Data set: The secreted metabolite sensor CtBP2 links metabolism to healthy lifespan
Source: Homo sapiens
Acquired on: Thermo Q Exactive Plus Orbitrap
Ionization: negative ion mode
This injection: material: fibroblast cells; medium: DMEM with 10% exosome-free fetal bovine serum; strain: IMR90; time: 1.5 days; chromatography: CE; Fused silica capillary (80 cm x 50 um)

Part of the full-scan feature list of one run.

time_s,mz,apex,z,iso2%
1260,158.925,1.3e4,-,-
1261,96.971,4.8e3,-,-
1264,108.996,3.6e4,-,-
1264,75.562,1.9e4,-,-
1264,334.879,1.8e4,-,-
1265,555.994,5.2e3,-,-
1266,94.981,5.2e4,-,-
1267,98.974,1.1e4,-,-
1267,80.963,5.7e3,-,-
1270,108.996,3.7e4,-,-
1272,96.960,9.1e3,-,-
1272,555.994,5.7e3,-,-
1276,108.996,4.1e4,-,-
1278,706.812,4.7e3,-,-
1281,76.970,2.2e4,-,-
1284,555.994,7.4e3,-,-
1285,76.970,1.9e4,-,-
1287,76.970,1.8e4,-,-
1288,158.925,1.4e4,-,-
1290,108.996,4.1e4,-,-
1292,75.562,1.9e4,-,-
1292,94.981,5.1e4,-,-
1292,512.822,2.9e4,-,-
1292,158.925,1.4e4,-,-
1293,98.974,1.0e4,-,-
1297,76.970,2.0e4,-,-
1298,94.981,4.9e4,-,-
1298,158.925,1.4e4,-,-
1298,80.963,6.3e3,-,-
1299,75.562,1.9e4,-,-
1299,176.936,4.9e4,-,-
1299,108.996,4.2e4,-,-
1301,176.936,4.9e4,-,-
1302,76.970,1.9e4,-,-
1303,96.971,7.1e3,-,-
1304,75.562,2.0e4,-,-
1306,174.947,3.6e4,-,-
1307,98.974,1.0e4,-,-
1307,96.960,8.5e3,-,-
1310,94.981,4.9e4,-,-
1311,76.970,1.8e4,-,-
1311,96.960,9.1e3,-,-
1312,98.974,8.7e3,-,-
1313,96.960,8.9e3,-,-
1313,75.562,2.0e4,-,-
1314,158.925,1.4e4,-,-
1314,80.963,6.0e3,-,-
1318,80.963,7.3e3,-,-
1319,76.970,1.9e4,-,-
1319,108.996,4.1e4,-,-
1322,80.963,6.1e3,-,-
1324,76.970,1.7e4,-,-
1324,96.968,8.3e3,-,-
1325,94.981,5.4e4,-,-
1325,158.925,1.5e4,-,-
1328,108.996,3.8e4,-,-
1328,555.994,4.8e3,-,-
1329,176.936,5.4e4,-,-
1333,76.970,2.0e4,-,-
1337,94.981,4.5e4,-,-
1337,96.971,7.1e3,-,-
1338,176.936,3.5e4,-,-
1339,108.996,3.5e4,-,-
1340,76.970,1.7e4,-,-
1340,96.960,1.0e4,-,-
1342,76.970,1.9e4,-,-
1342,98.974,9.4e3,-,-
1343,176.936,4.8e4,-,-
1344,94.981,5.2e4,-,-
1344,174.947,4.6e4,-,-
1345,108.996,3.5e4,-,-
1345,75.562,2.1e4,-,-
1346,80.963,5.8e3,-,-
1346,96.960,8.9e3,-,-
1347,158.925,1.4e4,-,-
1347,94.981,4.9e4,-,-
1347,76.970,1.9e4,-,-
1347,683.018,5.1e3,-,-
1349,108.996,3.8e4,-,-
1351,76.970,1.8e4,-,-
1352,94.981,5.3e4,-,-
1355,96.972,4.8e3,-,-
1356,96.960,7.5e3,-,-
1358,98.974,9.4e3,-,-
1359,76.970,1.8e4,-,-
1359,75.562,1.7e4,-,-
1360,96.960,6.9e3,-,-
1362,176.936,5.0e4,-,-
1364,94.981,4.8e4,-,-
1365,78.958,5.5e3,-,-
1368,176.936,5.0e4,-,-
1368,174.947,3.8e4,-,-
1369,98.974,1.1e4,-,-
1369,75.562,2.0e4,-,-
1370,94.981,5.5e4,-,-
1370,108.996,3.9e4,-,-
1371,76.970,1.9e4,-,-
1374,94.981,5.0e4,-,-
1375,158.925,1.5e4,-,-
1376,586.854,3.1e4,-,-
1378,108.996,3.5e4,-,-
1378,96.971,6.3e3,-,-
